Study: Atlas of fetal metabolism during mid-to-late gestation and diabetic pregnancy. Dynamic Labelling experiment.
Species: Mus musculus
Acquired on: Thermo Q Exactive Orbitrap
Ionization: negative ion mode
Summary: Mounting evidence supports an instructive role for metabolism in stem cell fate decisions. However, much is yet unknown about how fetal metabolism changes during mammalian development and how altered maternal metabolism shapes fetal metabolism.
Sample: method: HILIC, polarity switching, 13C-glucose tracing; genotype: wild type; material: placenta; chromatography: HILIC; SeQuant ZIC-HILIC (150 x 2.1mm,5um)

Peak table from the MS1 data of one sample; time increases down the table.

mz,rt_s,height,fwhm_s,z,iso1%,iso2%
248.0532,356,5.1e4,26,-,-,-
406.9011,356,4.1e4,42,-,-,-
209.0895,356,2.5e4,43,-,-,-
121.0506,356,1.8e4,125,-,-,-
209.9331,356,1.7e4,22,-,-,-
302.1349,356,1.6e4,13,-,-,-
131.0448,359,2.1e5,16,-,-,-
259.1292,359,1.8e5,16,-,-,-
208.9335,359,1.8e5,29,-,-,-
232.9237,359,1.8e5,56,-,-,-
238.0243,359,1.3e5,13,-,-,-
369.1089,359,8.3e4,13,-,-,-
163.0388,359,7.2e4,16,-,-,-
242.0401,359,6.4e4,13,-,-,-
286.9112,359,5.6e4,29,-,-,-
218.0215,359,5.0e4,13,-,-,-
413.1351,359,4.2e4,13,-,-,-
215.1026,359,3.7e4,19,-,-,-
455.0961,359,3.6e4,13,-,-,-
328.9241,359,3.0e4,66,-,-,-
233.9232,359,2.8e4,56,-,-,-
288.9083,359,2.6e4,26,-,-,-
312.9076,359,2.1e4,19,-,-,-
354.0308,362,2.2e5,13,-,-,-
784.1481,362,2.0e5,16,1,38,-
245.0423,362,1.6e5,13,-,-,-
205.0819,362,1.3e5,25,-,-,-
124.0060,362,9.8e4,22,-,-,-
256.0586,362,6.8e4,32,-,-,-
171.0762,362,5.2e4,41,-,-,-
391.5703,362,5.1e4,13,-,-,-
342.1329,362,4.7e4,13,-,-,-
189.0393,362,3.5e4,16,-,-,-
234.0610,362,2.4e4,22,-,-,-
226.0115,362,2.3e4,22,-,-,-
161.0555,362,1.9e4,13,-,-,-
180.0578,362,1.9e4,22,-,-,-
187.9986,362,1.5e4,16,-,-,-
94.9762,362,1.4e4,115,-,-,-
225.0759,362,1.3e4,42,-,-,-
